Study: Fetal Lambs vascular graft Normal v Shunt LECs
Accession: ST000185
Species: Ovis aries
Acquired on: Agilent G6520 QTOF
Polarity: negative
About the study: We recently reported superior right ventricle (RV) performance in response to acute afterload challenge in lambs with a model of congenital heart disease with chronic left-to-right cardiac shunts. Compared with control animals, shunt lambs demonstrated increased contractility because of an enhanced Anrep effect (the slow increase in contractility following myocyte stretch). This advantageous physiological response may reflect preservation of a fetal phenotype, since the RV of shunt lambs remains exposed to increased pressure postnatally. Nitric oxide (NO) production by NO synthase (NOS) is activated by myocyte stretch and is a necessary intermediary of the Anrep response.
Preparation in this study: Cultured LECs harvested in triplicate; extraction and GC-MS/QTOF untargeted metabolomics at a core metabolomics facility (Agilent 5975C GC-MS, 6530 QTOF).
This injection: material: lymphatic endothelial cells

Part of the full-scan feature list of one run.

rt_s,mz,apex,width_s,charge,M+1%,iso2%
276,328.075,2.5e3,14,-,-,-
276,751.171,2.1e3,6,-,-,-
276,844.105,2.1e3,9,-,-,-
277,331.044,5.6e3,16,-,-,-
277,170.044,5.2e3,17,-,-,-
277,665.130,4.5e3,13,-,-,-
277,580.048,4.0e3,12,-,-,-
277,651.116,3.4e3,11,-,-,-
277,112.987,3.1e3,17,-,-,-
277,747.127,3.1e3,15,-,-,-
277,815.111,2.6e3,8,-,-,-
277,762.108,2.6e3,12,-,-,-
277,829.127,2.4e3,9,-,-,-
277,247.073,2.0e3,13,-,-,-
277,364.069,2.0e3,20,-,-,-
277,616.160,2.0e3,5,-,-,-
277,566.049,1.9e3,12,-,-,-
277,442.054,1.8e3,7,-,-,-
277,780.160,1.5e3,8,-,-,-
278,676.064,5.9e3,13,-,-,-
278,363.074,5.3e3,19,-,-,-
278,440.992,5.2e3,16,-,-,-
278,694.124,4.7e3,10,-,-,-
278,345.012,4.3e3,28,-,-,-
278,559.108,4.2e3,6,1,51,-
278,662.049,3.5e3,14,-,-,-
278,276.990,3.3e3,14,-,-,-
278,427.011,3.2e3,23,-,-,-
278,744.047,3.1e3,14,-,-,-
278,840.057,2.5e3,12,-,-,-
278,481.028,2.2e3,15,-,-,-
278,869.060,2.1e3,9,-,-,-
278,709.094,2.1e3,6,-,-,-
278,605.996,2.0e3,27,-,-,-
278,791.091,1.9e3,5,-,-,-
278,826.044,1.6e3,7,-,-,-
278,912.074,1.5e3,6,-,-,-
279,522.990,5.1e3,9,-,-,-
279,758.064,4.5e3,14,-,-,-
279,705.057,4.4e3,10,-,-,-
279,477.104,4.1e3,7,-,-,-
279,787.060,3.7e3,13,-,-,-
279,193.000,3.7e3,5,-,-,-
279,410.072,2.8e3,11,-,-,-
279,492.073,2.7e3,14,-,-,-
279,854.070,2.2e3,11,-,-,-
279,563.034,2.0e3,12,-,-,-
279,659.043,2.0e3,13,-,-,-
279,714.039,1.9e3,7,-,-,-
279,879.038,1.7e3,9,-,-,-
279,769.007,1.6e3,12,-,-,-
279,242.090,1.5e3,12,-,-,-
280,772.078,5.3e3,10,-,-,-
280,623.061,5.2e3,13,1,52,-
280,552.035,5.1e3,22,-,-,-
280,553.110,4.3e3,16,-,-,-
280,196.058,4.3e3,29,-,-,-
280,527.066,4.2e3,14,-,-,-
280,605.001,3.6e3,22,-,-,-
280,776.124,3.6e3,12,-,-,-
280,206.010,3.4e3,20,-,-,-
280,495.042,3.4e3,10,-,-,-
280,449.129,3.1e3,6,-,-,-
280,456.024,3.1e3,18,-,-,-
280,374.015,2.9e3,18,-,-,-
280,577.047,2.8e3,19,-,-,-
280,773.049,2.7e3,7,-,-,-
280,574.074,2.2e3,7,-,-,-
280,648.047,1.6e3,11,-,-,-
280,468.039,1.5e3,12,-,-,-
280,922.056,1.5e3,11,-,-,-
280,820.072,1.5e3,8,-,-,-
281,686.993,3.4e3,6,-,-,-
281,635.106,2.6e3,17,-,-,-
281,656.983,2.4e3,13,-,-,-
281,574.984,2.4e3,9,-,-,-
281,984.993,2.1e3,9,-,-,-
281,328.979,1.6e3,12,-,-,-
282,719.078,5.6e3,16,1,66,-
282,801.077,4.0e3,15,1,61,-
282,797.026,3.0e3,11,-,-,-
282,805.113,2.4e3,8,-,-,-
282,788.071,2.3e3,12,-,-,-
282,883.062,2.2e3,10,1,70,-
282,181.009,2.0e3,24,-,-,-
282,342.077,1.8e3,17,-,-,-
282,735.067,1.6e3,8,-,-,-
282,1042.034,1.5e3,13,-,-,-
283,460.070,4.3e3,19,-,-,-
283,531.133,3.5e3,8,-,-,-
283,410.980,2.7e3,17,-,-,-
283,783.013,2.7e3,16,-,-,-
283,866.001,2.6e3,26,-,-,-
283,506.075,2.3e3,13,-,-,-
283,908.041,2.2e3,17,-,-,-
283,571.063,2.1e3,12,-,-,-
283,262.067,2.0e3,17,-,-,-
283,492.986,2.0e3,18,-,-,-
283,670.088,1.7e3,9,-,-,-
283,796.047,1.6e3,12,-,-,-
283,714.049,1.5e3,12,-,-,-
283,1034.008,1.5e3,8,-,-,-
284,389.014,4.0e3,25,-,-,-
284,968.002,3.8e3,21,-,-,-
284,542.069,3.3e3,21,-,-,-
284,667.076,3.1e3,11,-,-,-
284,488.023,2.4e3,16,-,-,-
284,424.075,2.3e3,15,-,-,-
284,307.010,2.1e3,11,-,-,-
284,435.013,2.0e3,9,-,-,-
284,489.063,2.0e3,13,-,-,-
284,620.027,1.9e3,18,-,-,-
284,599.021,1.8e3,10,-,-,-
284,324.019,1.8e3,13,-,-,-
284,653.069,1.8e3,13,-,-,-
284,750.062,1.7e3,16,-,-,-
284,855.033,1.7e3,4,-,-,-
284,879.016,1.6e3,6,-,-,-
285,338.035,5.5e3,23,-,-,-
285,339.075,4.9e3,27,-,-,-
285,503.081,4.8e3,17,-,-,-
285,1030.002,3.4e3,23,-,-,-
285,613.035,3.3e3,12,-,-,-
285,983.989,3.1e3,23,-,-,-
285,406.025,2.7e3,14,-,-,-
285,475.083,2.7e3,10,-,-,-
285,446.061,2.6e3,22,-,-,-
285,1040.024,2.6e3,27,-,-,-
285,256.032,2.3e3,9,-,-,-
285,748.059,2.3e3,14,-,-,-
285,369.018,2.3e3,22,-,-,-
285,820.986,2.0e3,17,-,-,-
285,681.020,2.0e3,15,-,-,-
285,407.060,1.9e3,9,-,-,-
285,865.009,1.7e3,13,-,-,-
285,746.044,1.7e3,7,-,-,-
285,774.051,1.6e3,8,-,-,-
286,421.079,5.9e3,22,-,-,-
286,263.034,4.5e3,53,-,-,-
286,306.026,4.5e3,30,-,-,-
286,594.971,4.3e3,10,-,-,-
286,471.011,3.2e3,14,-,-,-
286,285.025,3.0e3,25,-,-,-
286,666.053,2.7e3,16,-,-,-
286,614.053,2.7e3,19,-,-,-
286,553.015,2.5e3,25,-,-,-
286,687.004,2.5e3,10,-,-,-
286,635.017,2.4e3,20,-,-,-
286,586.072,2.3e3,12,-,-,-
286,652.035,2.1e3,12,-,-,-
286,643.030,2.0e3,11,-,-,-
286,672.994,1.7e3,6,-,-,-
286,534.032,1.7e3,9,-,-,-
286,1062.014,1.5e3,5,-,-,-
286,909.025,1.5e3,8,-,-,-
287,502.045,5.7e3,17,-,-,-
287,449.034,4.9e3,26,-,-,-
287,531.035,4.0e3,18,-,-,-
287,368.046,3.4e3,20,-,-,-
287,731.025,3.0e3,17,-,-,-
287,509.009,2.5e3,10,-,-,-
287,451.031,2.4e3,7,-,-,-
287,574.991,2.4e3,19,-,-,-
287,173.031,1.9e3,24,-,-,-
287,780.037,1.8e3,11,-,-,-
288,584.043,3.9e3,8,-,-,-
288,585.082,3.8e3,21,-,-,-
288,996.007,3.3e3,10,1,58,-
288,613.044,3.1e3,14,-,-,-
288,504.079,2.9e3,5,-,-,-
288,695.034,2.8e3,19,-,-,-
288,143.022,2.5e3,29,-,-,-
288,570.030,2.4e3,14,-,-,-
288,561.032,2.4e3,9,-,-,-
288,582.045,2.3e3,22,-,-,-
288,606.004,2.0e3,12,-,-,-
288,495.039,2.0e3,7,-,-,-
288,370.037,1.9e3,8,-,-,-
288,517.018,1.8e3,13,-,-,-
288,702.021,1.7e3,8,-,-,-
288,396.053,1.6e3,12,-,-,-
288,813.018,1.5e3,5,-,-,-
289,450.049,3.8e3,15,-,-,-
289,532.054,3.6e3,20,-,-,-
289,479.043,2.5e3,21,-,-,-
289,738.995,2.2e3,12,-,-,-
289,340.031,2.2e3,11,-,-,-
289,803.025,1.8e3,8,-,-,-
289,778.060,1.7e3,12,-,-,-
289,878.990,1.7e3,5,-,-,-
289,902.983,1.5e3,13,-,-,-
289,286.041,1.5e3,5,-,-,-
290,367.029,5.1e3,16,-,-,-
290,477.998,2.4e3,9,-,-,-
290,696.054,2.1e3,16,-,-,-
290,668.072,2.0e3,18,-,-,-
290,978.974,2.0e3,4,-,-,-
290,435.018,1.6e3,9,-,-,-
291,691.001,5.1e3,16,-,-,-
291,649.026,4.2e3,19,-,-,-
